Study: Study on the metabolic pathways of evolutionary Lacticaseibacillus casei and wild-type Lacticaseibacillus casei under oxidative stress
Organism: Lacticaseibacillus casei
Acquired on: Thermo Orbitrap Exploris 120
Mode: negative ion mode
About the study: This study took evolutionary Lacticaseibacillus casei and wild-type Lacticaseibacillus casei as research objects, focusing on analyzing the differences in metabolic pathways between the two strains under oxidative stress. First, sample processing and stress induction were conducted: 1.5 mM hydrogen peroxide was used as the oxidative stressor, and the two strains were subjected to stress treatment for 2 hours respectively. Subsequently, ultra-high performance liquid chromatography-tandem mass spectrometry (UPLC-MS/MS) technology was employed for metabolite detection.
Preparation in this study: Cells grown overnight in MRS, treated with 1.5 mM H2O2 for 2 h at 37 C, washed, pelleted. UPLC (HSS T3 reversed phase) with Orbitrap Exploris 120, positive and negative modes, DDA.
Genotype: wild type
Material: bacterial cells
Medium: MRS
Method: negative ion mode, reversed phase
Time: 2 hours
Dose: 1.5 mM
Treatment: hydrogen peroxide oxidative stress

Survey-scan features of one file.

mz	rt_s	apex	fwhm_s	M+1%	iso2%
776.3601	181	4.4e5	2	48	88
754.3387	181	1.9e6	2	37	-
948.9288	181	1.0e6	2	97	-
318.1671	181	6.7e5	2	-	-
318.1099	181	6.3e5	2	-	-
369.2142	181	6.2e5	2	-	-
805.3509	181	5.9e5	2	40	-
438.2358	181	4.8e5	2	-	-
268.1779	181	1.7e6	2	11	-
632.3055	181	1.5e6	3	35	-
798.3640	181	1.4e6	2	41	10
389.0725	181	8.6e5	2	-	-
832.3551	181	5.6e5	5	-	-
397.2206	181	5.2e5	2	-	-
796.8460	181	5.2e5	2	67	-
587.2674	181	4.2e5	3	-	-
936.4078	182	3.1e6	2	47	15
356.1462	182	2.7e6	2	19	-
904.4182	182	1.3e6	2	42	14
797.4172	182	1.1e6	2	50	17
391.2086	182	8.0e5	3	20	-
688.3168	182	6.4e5	2	-	-
669.3215	182	5.6e5	2	21	-
971.9328	182	5.4e5	3	117	-
169.0143	182	5.1e5	3	-	-
734.3485	182	2.6e6	2	49	11
451.6289	182	2.3e6	2	37	-
809.3814	182	1.0e6	3	48	-
387.1887	182	7.1e5	13	-	-
866.4019	182	5.8e5	2	-	-
667.3066	182	5.0e5	3	35	-
904.2657	182	1.9e6	2	39	16
454.2667	182	6.3e5	3	26	-
300.1929	182	6.3e5	3	-	-
509.1659	182	4.6e5	3	-	-
648.2706	182	2.9e6	5	36	-
283.1200	182	9.9e5	2	-	-
893.3818	182	7.9e5	2	59	26
609.6665	182	7.7e5	2	49	-
545.1292	182	4.7e5	2	-	-
580.2399	182	4.3e5	6	-	-
302.1622	183	9.0e5	2	-	-
585.2713	183	7.6e5	2	-	-
422.1566	183	1.9e6	2	25	-
321.1092	183	1.9e6	2	15	-
751.8308	183	1.2e6	2	76	-
973.4494	183	5.9e5	2	48	-
500.2348	183	5.9e5	2	-	-
357.2142	183	4.8e5	2	-	-
790.3378	183	4.7e5	4	60	-
851.4389	183	2.7e6	2	47	11
275.1037	183	1.6e6	2	21	-
677.2898	183	1.5e6	3	-	-
754.2873	183	1.5e6	2	86	-
734.3115	183	1.1e6	2	46	-
767.3704	183	6.8e5	2	-	-
385.2090	183	6.7e5	3	-	-
484.2052	183	6.5e5	2	-	-
380.1460	183	4.5e5	2	-	-
762.3062	184	9.2e5	2	36	-
830.3878	184	5.8e5	2	90	-
995.4432	184	5.4e5	3	52	-
654.3107	184	5.4e5	2	-	-
528.2793	184	5.3e5	2	-	-
308.1253	184	4.7e5	2	-	-
930.4459	184	4.6e5	2	47	-
314.1358	184	4.3e5	3	-	-
654.1906	184	8.1e5	3	67	-
810.3640	184	5.8e5	2	38	-
933.4469	184	4.4e5	2	56	-
341.1828	184	1.9e6	3	22	-
543.2421	184	1.5e6	3	21	-
373.1727	184	1.4e6	4	-	-
302.1721	184	1.2e6	2	-	-
596.3053	184	9.7e5	2	27	-
805.3871	184	6.7e5	2	-	-
308.1383	184	5.4e5	2	-	-
678.2927	184	5.4e5	3	-	-
527.2842	184	5.3e5	2	-	-
613.2955	184	2.7e6	2	26	6
258.1459	184	2.0e6	2	12	-
525.2680	184	2.0e6	3	28	-
783.3455	184	1.6e6	2	72	-
691.2793	184	1.3e6	2	35	18
628.2957	184	1.2e6	3	28	-
880.4180	184	8.5e5	2	47	-
573.2516	184	7.3e5	3	-	-
681.3221	184	7.0e5	6	41	-
590.2494	184	6.6e5	2	-	-
594.2890	184	5.8e5	4	-	-
335.1357	184	5.5e5	2	-	-
145.0506	184	5.4e5	2	-	-
862.3696	184	4.6e5	5	59	35
552.2790	185	2.8e6	2	32	-
598.2843	185	1.6e6	3	24	-
559.2736	185	1.1e6	2	-	-
715.3275	185	1.1e6	2	35	-
251.1037	185	8.1e5	2	-	-
631.1878	185	6.4e5	4	80	-
569.6835	185	6.2e5	4	62	-
835.3987	185	5.6e5	4	57	-
439.2199	185	5.0e5	2	-	-
360.1412	185	4.6e5	4	-	-
215.1037	185	1.1e6	2	-	-
341.1465	185	1.1e6	3	17	-
470.1902	185	1.0e6	2	18	-
421.1848	185	7.3e5	2	-	-
740.3595	185	6.9e5	3	-	-
977.4345	185	6.3e5	2	70	-
793.3858	185	4.7e5	4	-	-
399.1523	185	4.4e5	3	-	-
728.3226	185	1.8e6	3	-	-
470.2255	185	1.8e6	3	18	-
780.3193	185	1.3e6	2	81	-
350.1356	185	1.2e6	2	-	-
917.3718	185	8.8e5	2	83	-
343.1297	185	7.9e5	2	-	-
843.3687	185	6.3e5	3	91	-
401.1120	185	5.4e5	3	-	-
655.3064	185	4.7e5	4	-	-
559.2377	185	4.6e5	2	-	-
513.2316	186	2.1e6	3	27	-
729.3034	186	1.6e6	3	43	13
853.3700	186	1.4e6	3	41	-
298.1409	186	1.2e6	2	-	-
676.3070	186	1.1e6	3	-	-
292.1303	186	6.7e5	2	-	-
456.2461	186	5.4e5	2	-	-
84.7052	186	4.7e5	2	-	-
498.1367	186	4.6e5	3	-	-
517.2269	186	3.1e6	3	27	4
278.1147	186	2.6e6	2	15	-
346.1618	186	2.4e6	4	15	-
344.1825	186	2.2e6	2	-	-
633.7905	186	1.7e6	2	58	-
806.3814	186	1.1e6	3	75	-
778.3752	186	7.2e5	2	35	-
672.2816	186	5.7e5	2	-	-
852.3814	186	5.4e5	3	110	-
290.0883	186	5.0e5	3	-	-
383.1456	186	5.0e5	4	-	-
743.8317	186	4.4e5	2	-	-
281.0813	186	1.7e6	2	-	-
180.0666	186	1.0e6	2	-	-
459.6265	186	8.7e5	2	36	-
223.0724	186	7.7e5	2	-	-
397.1738	186	7.1e5	2	-	-
359.1571	186	5.3e5	2	-	-
743.2510	186	4.8e5	2	-	-
400.2203	186	4.5e5	3	-	-
508.1686	186	4.4e5	2	-	-
799.3589	186	4.2e5	3	-	-
751.8065	186	3.4e6	2	75	-
901.3763	186	1.2e6	2	89	-
375.1884	186	1.2e6	2	-	-
348.1200	186	9.9e5	2	-	-
949.4393	186	8.1e5	2	105	-
800.8305	186	7.7e5	2	91	-
318.1671	186	6.7e5	2	-	-
359.0619	186	5.6e5	2	-	-
590.2698	186	5.1e5	3	-	-
806.3331	187	3.1e6	2	42	13
229.1558	187	2.7e6	2	12	-
658.3036	187	8.6e5	2	34	-
322.1410	187	7.4e5	2	-	-
357.2506	187	7.4e5	4	-	-
724.3642	187	7.1e5	2	40	-
657.3205	187	6.8e5	2	-	-
776.3370	187	6.4e5	3	81	-
617.2606	187	4.8e5	3	47	-
844.9019	187	4.6e5	2	80	-
574.2747	187	4.4e5	3	30	-
847.3312	187	4.1e5	2	-	-
992.3965	187	1.7e6	2	52	16
556.2739	187	1.4e6	8	-	-
286.1773	187	1.1e6	3	-	-
549.2793	187	8.6e5	4	26	-
557.2565	187	8.3e5	3	28	-
780.8492	187	7.0e5	2	83	-
308.1253	187	5.8e5	2	-	-
665.3268	187	4.4e5	3	-	-
332.1255	187	9.0e5	2	-	-
336.1567	187	8.4e5	2	-	-
358.1982	187	6.6e5	2	-	-
464.1921	187	6.4e5	2	-	-
501.2317	187	2.3e6	2	23	-
624.3001	187	1.9e6	3	33	-
389.1925	187	7.9e5	8	-	-
893.8998	187	5.1e5	2	79	-
826.3590	188	2.0e6	3	42	14
640.2948	188	1.7e6	2	33	-
611.3162	188	1.6e6	2	28	-
865.8854	188	6.0e5	3	98	-
573.2509	188	5.8e5	2	-	-
815.8344	188	5.1e5	2	100	-
501.1638	188	4.9e5	2	40	-
722.3486	188	4.6e5	3	-	-
258.1460	188	3.1e6	2	11	-
259.1300	188	9.7e5	2	-	-
752.3586	188	6.0e5	3	-	-
875.4286	188	5.8e5	3	40	-
201.1245	188	4.7e5	2	-	-
750.3053	188	1.1e6	2	30	-
394.1618	188	8.3e5	3	34	-
667.3422	188	7.0e5	2	43	-
371.1934	188	5.7e5	7	-	-
314.1359	188	5.5e5	2	-	-
300.1931	188	5.3e5	2	-	-
902.4002	188	5.1e5	5	-	-
600.2997	188	4.9e5	3	-	-
355.1622	189	1.6e6	2	16	-
374.1725	189	9.6e5	3	17	-
775.3495	189	6.0e5	2	65	-
456.1740	189	1.3e6	3	19	-
403.1835	189	9.1e5	3	-	-
360.1776	189	6.8e5	2	-	-
535.2265	189	6.6e5	2	-	-
736.3643	189	6.2e5	2	34	-
345.1777	189	5.7e5	2	-	-
602.2796	189	5.7e5	3	-	-
792.8323	189	5.5e5	3	94	-
428.2877	189	4.8e5	2	-	-
330.1672	189	2.2e6	5	16	-
302.1722	189	1.7e6	2	14	-
753.2363	189	1.1e6	2	31	-
610.2485	189	7.4e5	3	29	-
372.2136	189	7.0e5	2	-	-
568.2379	189	5.8e5	2	-	-
727.3266	189	5.6e5	6	-	-
540.2307	189	5.6e5	2	-	-
293.1508	189	5.4e5	2	-	-
515.2469	189	4.7e5	3	-	-
449.2039	189	4.7e5	1	-	-
551.6873	189	2.9e6	2	48	-
682.2580	189	2.2e6	2	34	-
288.1566	189	1.8e6	2	14	-
320.1617	189	1.6e6	2	18	-
183.1139	189	1.0e6	2	-	-
263.0804	189	9.7e5	2	-	-
324.1304	189	8.2e5	2	-	-
560.2596	189	7.1e5	2	-	-
788.8480	189	6.4e5	2	87	-
431.1946	189	6.2e5	1	-	-
560.2382	189	5.1e5	2	-	-
512.2726	189	4.5e5	2	-	-
516.2689	189	4.2e5	1	-	-
614.2793	190	3.3e6	2	31	-
841.3774	190	2.7e6	2	84	-
460.2049	190	9.3e5	4	-	-
373.2086	190	8.7e5	2	-	-
541.2269	190	7.9e5	3	-	-
334.1411	190	6.7e5	3	-	-
552.2428	190	6.6e5	3	-	-
629.2788	190	6.0e5	2	44	-
660.3123	190	5.7e5	4	52	-
332.1829	190	4.7e5	2	-	-
837.4106	190	4.7e5	3	53	-
443.2148	190	4.3e5	3	-	-
762.3498	190	3.1e6	2	41	12
638.2797	190	2.3e6	2	31	-
341.1829	190	2.0e6	2	18	-
378.1670	190	1.5e6	2	22	-
161.0820	190	1.2e6	2	-	-
470.2622	190	1.0e6	2	23	-
420.1413	190	8.1e5	2	-	-
292.1304	190	7.3e5	2	-	-
589.2602	190	6.4e5	2	66	-
235.1089	190	6.1e5	2	-	-
668.2902	190	5.1e5	2	55	-
265.1195	190	4.9e5	2	-	-
273.1093	190	4.8e5	3	-	-
226.1198	190	4.7e5	2	-	-
705.2949	190	4.5e5	2	-	-
965.4704	190	2.1e6	2	53	-
426.2358	190	1.9e6	2	20	-
251.1038	190	1.0e6	2	-	-
459.2465	190	8.6e5	2	-	-
993.4655	190	5.9e5	3	76	-
461.2058	190	5.8e5	2	-	-
409.2456	191	2.9e6	3	20	-
937.9128	191	1.7e6	2	109	-
342.1306	191	1.4e6	2	-	-
835.3587	191	1.1e6	2	40	19
470.1901	191	9.6e5	3	-	-
697.3165	191	8.2e5	2	41	-
412.1837	191	8.0e5	3	-	-
484.2062	191	7.6e5	2	-	-
612.2997	191	5.3e5	4	-	-
634.2482	191	5.0e5	2	-	-
815.3712	191	4.5e5	4	70	-
388.1725	191	2.0e6	2	15	-
784.3486	191	1.8e6	3	41	-
499.2523	191	1.5e6	5	-	-
385.1729	191	1.1e6	2	18	-
336.1202	191	1.1e6	2	-	-
855.3860	191	9.3e5	3	40	-
679.3064	191	9.3e5	2	35	-
457.2292	191	9.1e5	2	-	-
386.2041	191	8.7e5	2	-	-
316.1879	191	8.3e5	2	-	-
881.4008	191	6.2e5	2	85	-
290.0883	191	4.5e5	2	-	-
569.2580	191	2.7e6	2	28	15
807.4018	191	8.9e5	2	-	-
431.1784	191	7.2e5	5	-	-
587.2681	191	5.6e5	3	-	-
829.3698	191	1.4e6	2	39	-
469.2416	191	1.4e6	3	20	-
278.1147	191	1.3e6	2	-	-
427.2199	191	1.2e6	3	-	-
711.3306	191	1.1e6	2	36	-
389.0726	191	1.1e6	2	16	-
920.4130	191	8.9e5	2	47	-
577.2263	191	8.6e5	3	-	-
710.3488	191	7.9e5	2	-	-
360.1775	191	7.5e5	2	-	-
344.2189	191	7.0e5	2	-	-
393.1411	191	6.7e5	2	-	-
682.3538	191	6.3e5	2	-	-
408.1413	191	6.2e5	2	-	-
622.3215	191	5.5e5	2	-	-
502.2155	192	2.9e6	2	22	-
484.2413	192	2.4e6	2	21	-
344.1825	192	1.7e6	2	15	-
543.2424	192	1.6e6	3	19	-
556.2613	192	1.4e6	2	-	-
260.1041	192	1.2e6	2	-	-
903.3856	192	9.5e5	3	56	-
472.2416	192	7.1e5	3	-	-
584.3034	192	5.7e5	3	-	-
366.1306	192	1.6e6	2	18	-
671.3012	192	1.4e6	3	29	-
369.1778	192	2.5e6	2	16	-
632.2690	192	1.3e6	2	37	-
298.1409	192	1.0e6	2	-	-
978.4543	192	7.7e5	2	67	-
308.1253	192	7.6e5	2	-	-
495.2574	192	7.5e5	3	27	-
391.2091	192	5.6e5	2	-	-
783.3532	192	5.2e5	3	-	-
526.2163	192	4.4e5	2	-	-
391.1386	192	4.4e5	2	-	-
500.2357	192	4.2e5	5	-	-
328.1515	193	2.3e6	2	16	-
259.1300	193	2.0e6	2	12	-
376.1877	193	1.4e6	3	-	-
664.2685	193	1.0e6	3	27	-
627.3113	193	8.4e5	5	-	-
293.1143	193	6.8e5	2	-	-
555.2782	193	6.2e5	2	-	-
685.3138	193	6.1e5	4	-	-
542.2137	193	5.2e5	2	-	-
559.6847	193	4.9e5	2	52	-
695.3369	193	4.3e5	3	-	-
688.3151	193	4.2e5	5	82	-
608.3052	193	1.5e6	2	30	-
628.2927	193	1.1e6	2	28	-
598.2846	193	6.1e5	3	-	-
322.1410	193	6.1e5	3	-	-
387.2247	193	5.5e5	3	-	-
372.1412	193	4.9e5	2	-	-
544.2646	193	4.8e5	2	-	-
560.2393	193	4.6e5	2	59	-
808.3912	193	4.3e5	3	43	-
604.2467	193	1.7e6	2	-	-
470.2258	193	1.7e6	2	25	-
885.9014	193	1.2e6	2	93	-
786.3652	193	1.1e6	2	41	-
718.8193	193	7.2e5	2	88	-
735.2250	193	7.0e5	2	-	-
541.2624	193	2.1e6	3	27	-
604.2773	193	1.5e6	2	26	-
693.3221	193	1.2e6	2	40	-
729.3441	193	6.5e5	2	35	-
712.3050	193	5.4e5	2	61	-
601.3019	193	4.2e5	2	-	-
229.1558	194	1.4e6	2	-	-
261.0881	194	1.3e6	2	-	-
343.1986	194	1.0e6	2	16	-
372.2139	194	9.4e5	2	-	-
527.2470	194	8.1e5	8	-	-
397.2457	194	7.0e5	2	-	-
691.3050	194	5.6e5	2	43	-
427.2562	194	4.6e5	3	-	-
691.2351	194	3.0e6	2	36	7
279.0987	194	2.3e6	2	14	-
456.2464	194	2.0e6	2	26	-
201.1245	194	7.4e5	2	-	-
274.1199	194	6.9e5	2	-	-
443.1928	194	6.5e5	2	-	-
483.2571	194	5.7e5	3	-	-
596.2724	194	5.6e5	3	48	-
600.2998	194	5.4e5	2	-	-
431.2147	194	4.8e5	3	-	-
445.1948	194	4.8e5	4	-	-
862.8620	194	4.1e5	3	89	-
356.1463	194	2.7e6	2	17	-
474.2208	194	1.2e6	2	-	-
454.2305	194	1.0e6	5	22	-
556.2747	194	7.2e5	2	-	-
